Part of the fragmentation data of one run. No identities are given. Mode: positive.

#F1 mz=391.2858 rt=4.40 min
113.075 (33.13); 148.953 (84.52); 167.055 (20.15); 228.083 (1.23); 259.317 (1.66); 261.029 (28.44); 275.209 (1.02); 279.114 (100.00); 288.307 (1.06); 290.175 (1.86); 291.295 (1.27); 327.372 (1.08); 346.295 (1.39); 359.181 (1.53); 373.269 (5.86); 374.161 (1.62)

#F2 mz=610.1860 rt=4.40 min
147.065 (1.19); 149.045 (17.04); 167.055 (2.95); 221.084 (28.27); 225.041 (2.80); 239.094 (12.51); 266.999 (3.78); 268.977 (1.02); 281.051 (14.37); 285.009 (27.49); 299.061 (17.97); 326.962 (1.20); 344.977 (3.79); 355.069 (100.00); 373.080 (1.12); 400.984 (10.90); 415.036 (8.10); 418.995 (6.60); 425.324 (3.17); 489.053 (2.01)

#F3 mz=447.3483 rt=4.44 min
141.132 (85.25); 149.049 (3.67); 155.005 (3.00); 208.821 (1.61); 289.149 (100.00); 303.245 (1.73); 307.233 (27.66); 335.009 (2.16); 341.185 (2.43); 343.096 (3.11); 350.308 (1.67); 357.673 (1.98); 366.300 (1.70); 367.400 (2.08); 383.197 (3.41); 384.435 (5.73); 389.238 (4.48); 402.271 (6.04); 429.312 (10.06); 431.087 (54.59); 431.950 (3.34); 439.431 (2.10)

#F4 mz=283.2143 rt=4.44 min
102.055 (1.42); 110.096 (1.64); 130.086 (29.05); 199.144 (100.00); 283.212 (91.06)

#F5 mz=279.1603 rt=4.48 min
123.100 (1.75); 135.121 (1.74); 148.957 (16.75); 167.066 (3.81); 169.105 (1.70); 176.189 (1.32); 177.109 (2.71); 195.225 (1.48); 203.139 (1.18); 204.190 (9.60); 205.055 (100.00); 206.231 (2.50); 207.195 (2.29); 221.179 (1.87); 223.201 (2.34); 233.272 (7.75); 234.224 (1.47); 237.216 (2.09); 237.951 (2.68); 247.047 (2.28); 251.190 (4.36); 261.240 (15.48)

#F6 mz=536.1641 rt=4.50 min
147.066 (5.03); 149.045 (54.79); 167.055 (11.85); 221.084 (12.24); 223.063 (10.95); 225.042 (3.89); 239.094 (5.36); 281.051 (79.35); 297.084 (1.23); 299.062 (100.00); 326.966 (7.53); 341.018 (11.08); 344.976 (21.04); 355.070 (2.76); 359.028 (14.38); 415.036 (47.61); 503.107 (1.63)

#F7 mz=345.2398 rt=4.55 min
110.095 (1.87); 116.070 (77.29); 117.074 (46.85); 118.075 (23.91); 130.086 (8.37); 131.089 (5.96); 132.091 (2.61); 159.112 (3.59); 160.116 (2.41); 185.127 (2.67); 197.127 (3.33); 198.132 (3.66); 199.144 (20.21); 200.147 (27.71); 201.160 (74.12); 202.163 (95.56); 203.165 (100.00); 267.011 (1.19); 327.233 (1.84); 345.239 (68.16)

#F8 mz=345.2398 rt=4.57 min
116.150 (3.12); 117.123 (1.94); 118.158 (2.10); 185.176 (1.62); 187.200 (1.12); 199.098 (9.05); 200.104 (10.93); 201.115 (55.32); 202.103 (75.34); 203.136 (100.00); 203.953 (1.26); 270.301 (1.78); 282.219 (1.06); 287.159 (1.15); 300.210 (3.02); 303.099 (1.13); 327.318 (9.77); 328.308 (2.98)

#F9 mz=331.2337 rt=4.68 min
185.102 (100.00); 185.918 (2.95); 187.145 (12.18); 199.122 (20.57); 199.902 (1.30); 252.945 (6.35); 255.078 (4.10); 256.186 (11.46); 286.163 (1.21); 313.195 (2.64); 314.279 (1.64)

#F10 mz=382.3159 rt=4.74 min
103.095 (97.02); 123.097 (4.15); 139.118 (4.40); 147.134 (5.68); 175.100 (49.95); 185.052 (4.10); 231.225 (7.14); 284.115 (11.03); 299.161 (8.41); 301.201 (5.99); 309.082 (21.12); 319.304 (11.69); 322.108 (12.51); 324.225 (8.48); 326.321 (5.80); 332.193 (4.41); 337.231 (100.00); 340.819 (5.55); 345.944 (13.12); 350.269 (6.98); 364.291 (78.81); 365.429 (19.35)

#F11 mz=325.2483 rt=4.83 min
97.137 (1.87); 154.133 (1.50); 155.033 (2.45); 159.187 (2.37); 177.134 (1.48); 193.148 (1.73); 237.223 (1.86); 243.166 (2.23); 247.190 (2.05); 255.219 (13.11); 262.282 (5.87); 265.163 (3.03); 272.284 (22.99); 273.241 (19.27); 277.141 (1.58); 279.191 (1.57); 280.221 (5.01); 290.203 (100.00); 291.181 (14.56); 293.186 (3.23); 307.277 (60.30); 308.224 (69.19)

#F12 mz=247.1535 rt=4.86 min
90.104 (1.41); 97.993 (1.47); 113.892 (1.65); 157.027 (13.49); 159.006 (4.23); 159.043 (4.43); 161.023 (2.11); 161.867 (1.65); 171.018 (6.79); 178.132 (1.58); 179.124 (1.57); 185.021 (4.96); 187.037 (2.93); 201.016 (35.11); 203.032 (100.00); 204.016 (2.85); 204.036 (2.26); 218.838 (1.54); 229.161 (2.99)

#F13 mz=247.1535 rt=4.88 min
124.165 (1.53); 135.174 (2.84); 143.048 (2.12); 156.096 (2.39); 161.098 (1.48); 163.101 (2.35); 167.171 (5.25); 168.987 (1.40); 173.151 (11.76); 177.141 (8.62); 181.028 (2.30); 187.137 (5.26); 201.116 (8.65); 202.179 (5.98); 203.047 (100.00); 204.162 (7.48); 205.115 (2.12); 211.097 (12.30); 229.087 (42.29); 229.771 (2.28)

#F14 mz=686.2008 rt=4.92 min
281.975 (2.07); 283.011 (1.85); 341.041 (11.65); 342.006 (2.26); 343.033 (12.83); 355.115 (13.71); 356.164 (8.30); 357.153 (13.43); 371.106 (6.90); 429.081 (48.78); 430.106 (27.20); 431.111 (100.00); 431.969 (2.10); 433.490 (3.02); 587.435 (2.08); 605.555 (4.83); 623.450 (3.33); 650.016 (3.53); 651.784 (2.31); 653.179 (4.32); 667.592 (2.30); 669.173 (4.39)

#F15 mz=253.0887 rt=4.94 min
83.049 (1.65); 115.070 (2.92); 119.034 (1.86); 123.161 (3.63); 127.122 (2.78); 135.176 (3.35); 137.067 (3.77); 141.165 (4.59); 147.088 (1.88); 151.176 (7.37); 167.140 (2.48); 169.108 (2.85); 175.076 (7.36); 176.981 (11.07); 193.128 (4.17); 195.155 (9.31); 197.167 (13.18); 207.226 (15.95); 211.181 (19.40); 217.122 (27.22); 225.110 (2.93); 235.158 (100.00)

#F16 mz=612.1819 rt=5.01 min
149.045 (17.81); 151.042 (5.66); 221.084 (32.03); 222.084 (7.40); 223.080 (11.24); 239.094 (16.08); 241.092 (5.40); 281.051 (10.31); 283.047 (11.83); 285.009 (22.19); 286.009 (9.17); 287.007 (21.15); 299.062 (13.04); 300.061 (6.21); 301.058 (11.57); 355.069 (58.54); 356.070 (39.45); 357.067 (100.00); 400.985 (6.69); 402.981 (10.44); 417.032 (10.45); 420.991 (7.68)

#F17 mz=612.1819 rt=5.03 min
221.060 (3.77); 222.107 (1.98); 267.132 (2.21); 281.061 (4.01); 282.028 (2.44); 282.954 (2.10); 355.054 (54.64); 356.060 (33.08); 357.055 (100.00); 358.132 (2.85); 371.136 (3.10); 372.099 (4.60); 373.037 (5.88); 417.114 (2.29); 427.262 (2.04); 521.638 (1.70); 525.316 (1.44); 549.402 (1.95); 567.251 (1.53); 579.142 (8.70); 594.348 (3.22); 595.186 (4.89)

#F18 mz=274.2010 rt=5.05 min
116.079 (10.11); 136.100 (3.78); 142.142 (3.12); 144.986 (13.55); 147.160 (4.05); 154.897 (3.06); 173.078 (16.06); 185.146 (11.51); 186.126 (27.73); 187.164 (3.66); 197.134 (3.96); 201.158 (7.31); 202.978 (100.00); 203.940 (4.58); 214.041 (5.89); 215.044 (4.50); 229.205 (63.13); 239.116 (11.36); 242.031 (10.14); 256.071 (14.99); 257.122 (59.62); 265.068 (5.63)

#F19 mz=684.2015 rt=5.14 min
149.045 (33.42); 167.054 (4.62); 207.032 (3.66); 221.084 (39.04); 223.063 (6.32); 225.042 (29.17); 239.095 (16.04); 266.999 (3.17); 281.051 (11.26); 285.010 (20.74); 299.061 (12.41); 313.121 (2.72); 324.987 (2.65); 341.018 (69.09); 342.990 (3.40); 355.069 (59.23); 359.028 (100.00); 400.983 (12.40); 415.036 (3.13); 418.990 (5.63); 429.088 (32.64); 475.003 (5.59)

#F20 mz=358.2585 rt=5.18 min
85.038 (9.34); 95.113 (7.74); 115.011 (10.66); 119.107 (5.26); 133.032 (6.13); 137.087 (20.84); 145.118 (7.56); 155.104 (39.94); 161.158 (10.98); 179.159 (8.25); 245.191 (11.72); 246.165 (13.26); 277.242 (5.54); 281.250 (13.07); 283.042 (3.42); 295.136 (36.60); 299.148 (51.17); 313.108 (100.00); 313.933 (3.24); 316.794 (4.60); 340.087 (12.76); 341.163 (26.12)

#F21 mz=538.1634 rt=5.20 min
147.066 (9.50); 149.045 (100.00); 150.044 (10.02); 151.041 (20.52); 167.055 (19.53); 221.083 (15.65); 223.067 (11.10); 225.046 (8.59); 239.094 (7.50); 281.051 (68.21); 282.051 (31.40); 283.048 (73.88); 299.062 (83.20); 300.062 (37.33); 301.059 (88.09); 328.964 (8.17); 343.014 (9.99); 344.978 (15.33); 345.977 (11.55); 346.974 (38.45); 361.026 (17.37); 417.035 (27.98)

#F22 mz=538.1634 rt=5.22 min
281.083 (8.65); 282.094 (3.71); 282.976 (11.47); 475.330 (1.53); 493.325 (2.71); 505.062 (36.69); 505.965 (1.16); 520.509 (12.13); 521.154 (100.00); 521.894 (1.90)

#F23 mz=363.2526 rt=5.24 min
99.057 (41.33); 149.029 (17.26); 162.870 (6.26); 173.063 (3.04); 245.035 (2.81); 246.987 (100.00); 265.153 (21.22); 274.110 (3.30); 282.193 (2.83); 289.299 (3.70); 300.128 (7.23); 301.200 (7.07); 302.905 (7.29); 309.269 (2.63); 317.353 (2.97); 318.236 (4.43); 321.229 (3.27); 321.908 (4.30); 327.068 (3.84); 331.202 (5.55); 345.117 (37.35); 346.082 (10.85)

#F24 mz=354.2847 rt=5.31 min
103.071 (100.00); 175.136 (66.06); 176.110 (1.01); 267.085 (2.80); 285.050 (1.47); 291.213 (2.42); 295.066 (1.39); 296.271 (2.66); 308.281 (2.19); 309.201 (17.29); 318.261 (2.47); 319.241 (2.61); 336.231 (13.26); 337.216 (39.94)

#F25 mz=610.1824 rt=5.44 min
147.065 (1.50); 149.045 (17.22); 167.055 (2.67); 221.084 (28.05); 225.042 (1.95); 239.094 (12.44); 266.998 (4.37); 268.978 (1.28); 281.051 (14.98); 285.009 (28.59); 299.061 (20.59); 326.966 (1.56); 339.040 (1.07); 344.976 (5.26); 355.069 (100.00); 400.984 (12.31); 415.035 (9.04); 418.995 (6.54); 425.326 (3.19); 489.055 (1.23)

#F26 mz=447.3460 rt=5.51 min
99.137 (13.88); 125.004 (1.89); 141.013 (78.76); 149.047 (5.87); 167.050 (3.36); 235.218 (2.16); 273.013 (2.09); 289.011 (100.00); 307.173 (41.36); 314.091 (2.87); 343.145 (2.43); 365.174 (4.41); 383.983 (13.34); 384.804 (2.29); 388.381 (2.39); 399.730 (3.42); 402.127 (12.79); 411.274 (6.25); 429.213 (13.37); 430.123 (10.56); 431.128 (50.34); 431.895 (3.99)

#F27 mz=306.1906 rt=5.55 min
73.098 (11.83); 101.079 (6.69); 143.109 (10.30); 169.218 (18.15); 187.030 (9.31); 193.154 (7.45); 194.086 (15.66); 215.176 (8.19); 225.267 (10.88); 232.187 (16.30); 233.186 (8.13); 234.175 (7.87); 243.192 (69.82); 246.049 (13.44); 250.221 (6.91); 261.178 (81.30); 268.218 (10.90); 274.186 (16.81); 275.163 (6.40); 278.057 (6.82); 288.257 (100.00); 289.230 (80.32)

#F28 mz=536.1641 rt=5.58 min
147.066 (5.13); 149.045 (62.55); 167.055 (13.13); 221.084 (13.40); 223.063 (10.93); 225.043 (3.26); 239.095 (5.74); 281.051 (84.57); 283.032 (1.34); 297.082 (1.43); 299.062 (100.00); 326.965 (7.35); 341.018 (10.05); 344.976 (24.52); 355.071 (2.77); 359.029 (16.27); 415.037 (52.10); 503.108 (2.33)

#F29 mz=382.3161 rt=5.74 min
99.875 (2.10); 103.075 (33.45); 125.058 (2.29); 160.066 (2.41); 182.049 (9.13); 194.049 (4.97); 213.058 (2.35); 250.112 (100.00); 369.365 (2.54)

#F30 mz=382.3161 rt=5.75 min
103.029 (100.00); 117.013 (2.82); 155.108 (2.91); 175.147 (56.35); 212.232 (2.57); 220.107 (4.51); 250.207 (9.75); 251.185 (7.06); 261.190 (3.33); 298.353 (2.57); 306.210 (2.85); 307.903 (4.30); 309.268 (4.27); 321.017 (2.04); 322.334 (3.32); 324.094 (3.76); 327.099 (2.62); 336.969 (46.90); 337.706 (2.82); 347.364 (3.49); 364.357 (37.16); 365.307 (8.66)

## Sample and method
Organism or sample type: Mus musculus
Mass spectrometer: LTQ Orbitrap Velos Pro
Preparation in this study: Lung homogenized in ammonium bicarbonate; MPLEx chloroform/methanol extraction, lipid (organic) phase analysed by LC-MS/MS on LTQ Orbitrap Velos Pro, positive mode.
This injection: material: lung; method: lipidomics LC-MS/MS positive mode, LTQ Orbitrap Velos Pro; time: 7 days
Dataset: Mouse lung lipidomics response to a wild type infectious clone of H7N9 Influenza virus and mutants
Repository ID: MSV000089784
